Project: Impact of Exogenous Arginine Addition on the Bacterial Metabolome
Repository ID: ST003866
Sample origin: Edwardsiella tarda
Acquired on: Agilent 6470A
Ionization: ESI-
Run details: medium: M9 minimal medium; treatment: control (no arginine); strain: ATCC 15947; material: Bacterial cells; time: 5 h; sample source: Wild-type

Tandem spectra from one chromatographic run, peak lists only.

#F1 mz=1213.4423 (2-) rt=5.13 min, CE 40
1213.427|1000; 214.071|172; 216.051|47; 300.072|32; 198.040|29; 1113.917|25; 1204.435|20; 1204.933|18; 1114.412|18; 258.061|16; 186.076|13; 215.074|13; 1119.895|12; 303.346|11; 318.083|11; 1176.446|10; 1205.432|10; 303.471|10; 1020.369|10; 1120.392|9; 234.061|7; 1176.938|7

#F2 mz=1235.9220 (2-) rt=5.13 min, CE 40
1235.925|1000; 280.043|134; 214.071|81; 688.217|39; 543.082|38; 1141.881|35; 1142.379|34; 217.692|32; 1091.352|26; 221.006|22; 670.205|21; 887.270|20; 1226.425|20; 1091.861|18; 177.016|18; 216.051|16; 1061.341|16; 186.077|16; 198.040|13; 561.094|13; 308.841|13; 1225.416|12; 217.719|11; 308.967|11; 418.035|11; 302.025|11; 1226.928|10; 281.046|10

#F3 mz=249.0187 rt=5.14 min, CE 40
112.984|1000; 220.033|219; 101.020|81; 145.009|73; 185.022|69; 116.994|49

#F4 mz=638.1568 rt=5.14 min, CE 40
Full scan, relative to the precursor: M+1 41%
219.096|1000; 538.138|820; 168.027|505; 297.070|323; 128.034|299; 194.007|271; 638.160|269; 78.958|215; 146.046|167; 257.960|117; 117.020|112; 67.091|110; 67.906|103

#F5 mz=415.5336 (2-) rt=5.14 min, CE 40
78.958|1000; 217.883|364; 217.856|142; 303.442|59; 710.097|50; 166.707|46; 90.151|43; 79.272|42; 244.505|42

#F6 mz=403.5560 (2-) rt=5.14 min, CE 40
78.958|1000; 134.046|366; 403.555|157; 158.924|109; 96.968|70; 728.153|66; 382.550|58; 336.028|51; 339.078|48; 211.001|42

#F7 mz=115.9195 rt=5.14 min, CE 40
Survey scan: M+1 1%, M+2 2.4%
115.920|1000; 99.925|628; 73.028|54

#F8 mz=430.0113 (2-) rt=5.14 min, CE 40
78.958|1000; 781.070|58; 134.046|51; 218.098|43

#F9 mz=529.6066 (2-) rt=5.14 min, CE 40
100.003|1000; 111.019|961; 78.958|956; 144.029|936; 134.046|807; 148.062|534; 915.186|531; 96.968|324; 211.001|313; 463.068|261; 346.055|167; 160.025|152; 450.078|141; 916.184|111; 303.449|108; 293.100|107; 100.039|91; 609.161|90; 766.116|82; 419.048|81; 695.692|75; 529.606|73; 342.062|49; 324.049|47; 133.038|42; 316.531|41; 158.924|40

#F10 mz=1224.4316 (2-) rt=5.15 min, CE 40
1224.415|1000; 214.071|108; 280.043|86; 688.218|61; 1130.892|35; 1131.384|29; 1215.430|26; 221.006|25; 887.266|24; 216.051|24; 1215.922|24; 177.016|19; 449.177|18; 186.076|17; 198.040|17; 300.072|16; 670.208|14; 689.222|12; 545.160|12; 298.054|12; 1216.418|11; 258.062|10; 1131.876|10; 1124.909|10; 306.091|10; 1080.368|9; 306.216|9; 888.260|8

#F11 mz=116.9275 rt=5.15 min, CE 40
116.928|1000; 99.925|175; 73.028|24; 100.925|18

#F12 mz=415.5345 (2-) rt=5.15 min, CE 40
78.958|1000; 220.903|118; 752.116|49; 394.529|43; 134.046|43; 757.419|40

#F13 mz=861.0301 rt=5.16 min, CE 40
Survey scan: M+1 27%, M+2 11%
78.958|1000; 324.801|828; 310.822|684; 766.108|421; 292.812|380; 158.925|325; 861.037|312; 220.978|256; 309.815|250; 230.855|232; 134.046|199; 843.019|144; 408.013|143; 625.953|124; 339.080|98; 451.778|97; 480.302|90; 597.560|87; 807.069|86; 491.733|77

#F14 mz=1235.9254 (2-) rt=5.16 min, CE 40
1235.925|1000; 280.043|129; 214.072|84; 688.219|42; 1141.898|34; 543.085|33; 1142.365|31; 221.006|26; 887.267|26; 177.016|25; 670.207|19; 216.050|18; 186.076|18; 1061.349|15; 281.048|15; 1091.358|14; 1091.860|14; 258.062|14; 300.071|14; 308.844|14; 308.968|13; 1225.414|13; 1226.921|13; 449.176|12; 302.025|12; 1225.926|11; 198.040|11; 1226.425|11

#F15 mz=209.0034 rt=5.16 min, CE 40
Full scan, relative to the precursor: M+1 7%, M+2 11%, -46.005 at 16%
145.007|1000; 209.005|541; 104.994|513; 125.001|464; 92.994|343; 188.998|246; 142.991|187; 121.028|130; 68.994|125; 165.017|115; 180.988|110; 168.991|72; 87.924|70; 139.002|67; 141.015|59; 125.940|53

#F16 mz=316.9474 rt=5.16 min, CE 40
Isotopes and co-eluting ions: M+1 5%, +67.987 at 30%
112.984|1000; 169.007|117; 149.000|85; 180.971|80; 192.991|72; 82.096|68; 73.028|64; 111.145|61

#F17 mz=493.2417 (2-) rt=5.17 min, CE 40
493.246|1000; 316.141|721; 78.958|659; 221.500|529; 111.019|411; 296.269|243; 116.070|202; 161.283|196; 192.088|183; 208.368|175; 565.171|172; 475.190|166; 652.334|165; 112.804|162; 965.343|162; 88.040|161; 374.278|158; 359.348|156; 123.252|154; 96.008|151; 136.517|149; 84.108|147; 69.448|136; 175.560|134

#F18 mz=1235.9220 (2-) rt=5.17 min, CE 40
1235.928|1000; 280.043|135; 214.071|79; 217.983|65; 688.216|43; 1142.387|37; 221.006|34; 543.084|33; 1141.888|31; 1091.361|23; 887.273|18; 1226.419|16; 449.182|16; 177.016|16; 186.076|16; 1061.341|15; 198.040|15; 670.209|15; 216.050|15; 1225.914|13; 308.848|13; 418.035|12; 2301.049|11; 281.047|11; 300.074|11; 1226.906|11; 308.973|10; 308.883|10

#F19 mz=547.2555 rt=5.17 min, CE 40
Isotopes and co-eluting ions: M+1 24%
218.127|1000; 547.254|719; 78.958|544; 218.101|224; 300.167|135; 243.146|126; 255.051|119; 225.136|114; 68.905|110; 115.014|101; 279.953|95; 63.968|92

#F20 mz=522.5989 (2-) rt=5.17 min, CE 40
78.958|1000; 128.034|726; 134.046|471; 267.234|456; 100.003|426; 118.050|370; 224.839|359; 463.075|271; 211.001|246; 218.098|240; 1028.014|230; 224.861|229; 901.187|226; 96.969|203; 315.989|196; 331.818|195; 169.032|182; 218.155|172; 383.091|169; 164.590|155

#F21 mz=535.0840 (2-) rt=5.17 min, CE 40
78.958|1000; 535.082|413; 128.034|202; 158.925|176; 134.046|129; 96.968|119; 408.010|117; 900.088|103; 303.458|103; 515.821|97; 323.657|85; 587.190|83; 345.443|82; 794.354|78; 236.869|75; 239.349|75; 222.157|75

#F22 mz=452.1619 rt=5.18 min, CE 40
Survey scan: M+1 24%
78.958|1000; 452.162|511; 96.968|200; 255.233|113; 357.088|86

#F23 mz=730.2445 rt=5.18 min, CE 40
78.958|1000; 128.034|270; 158.924|109; 96.968|95; 134.046|93; 111.019|85; 80.962|71; 346.056|60; 146.045|57; 383.092|47; 341.076|45; 272.956|41

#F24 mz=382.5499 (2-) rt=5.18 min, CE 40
78.958|1000; 134.046|390; 219.954|375; 382.552|196; 158.925|151; 96.968|136; 219.980|93; 113.527|83; 400.291|79; 346.395|77; 643.682|76; 328.763|73; 319.885|70; 190.846|69; 77.547|69; 275.051|68; 114.944|67; 113.118|64; 79.284|63; 153.584|63; 59.699|62

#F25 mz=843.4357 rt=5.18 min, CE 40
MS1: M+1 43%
843.438|1000; 88.039|350; 825.429|328; 78.958|254; 373.153|145; 636.487|141; 694.033|135; 138.055|135; 729.339|133; 141.066|129; 113.034|124; 194.880|122; 179.119|121; 104.031|121; 101.070|115; 76.963|114

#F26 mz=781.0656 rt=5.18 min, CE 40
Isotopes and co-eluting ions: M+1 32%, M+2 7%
78.958|1000; 781.066|391; 214.860|318; 230.855|301; 686.141|130; 96.968|127; 247.859|110; 158.925|109; 347.901|105; 565.006|97; 357.298|94; 134.046|94; 245.842|93; 284.901|86; 282.947|85; 359.941|83; 632.483|74

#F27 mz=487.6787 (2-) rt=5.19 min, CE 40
78.958|1000; 487.681|419; 478.675|398; 387.118|266; 303.457|240; 128.034|233; 255.110|209; 204.053|206; 184.072|182; 96.969|173; 694.647|168; 134.046|143; 166.061|140; 402.993|137; 158.924|135; 204.302|125; 127.050|123; 216.443|122; 786.723|122; 131.408|117; 198.204|114; 79.369|108

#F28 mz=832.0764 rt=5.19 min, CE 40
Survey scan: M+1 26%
832.085|1000; 78.958|650; 280.860|387; 703.755|192; 134.045|161

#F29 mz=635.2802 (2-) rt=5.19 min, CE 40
635.279|1000; 145.061|137; 620.274|121; 626.274|109; 411.151|100; 381.141|97; 127.050|74; 128.034|64; 620.775|57; 96.008|51; 184.071|45; 260.104|43; 626.773|42; 242.094|32; 201.099|32; 841.396|28; 140.081|27; 99.018|26; 363.129|25; 611.272|25; 130.061|25; 357.198|23; 187.119|22; 429.163|21; 191.081|20; 125.034|20; 155.081|19; 98.023|19

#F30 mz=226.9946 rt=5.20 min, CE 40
162.998|1000; 158.978|569; 226.996|535; 142.991|450; 92.994|412; 130.983|409; 180.990|308; 137.001|161; 114.988|119; 206.988|110; 221.276|110; 159.064|87; 128.995|75; 163.986|74; 109.122|72; 135.006|70; 140.995|62
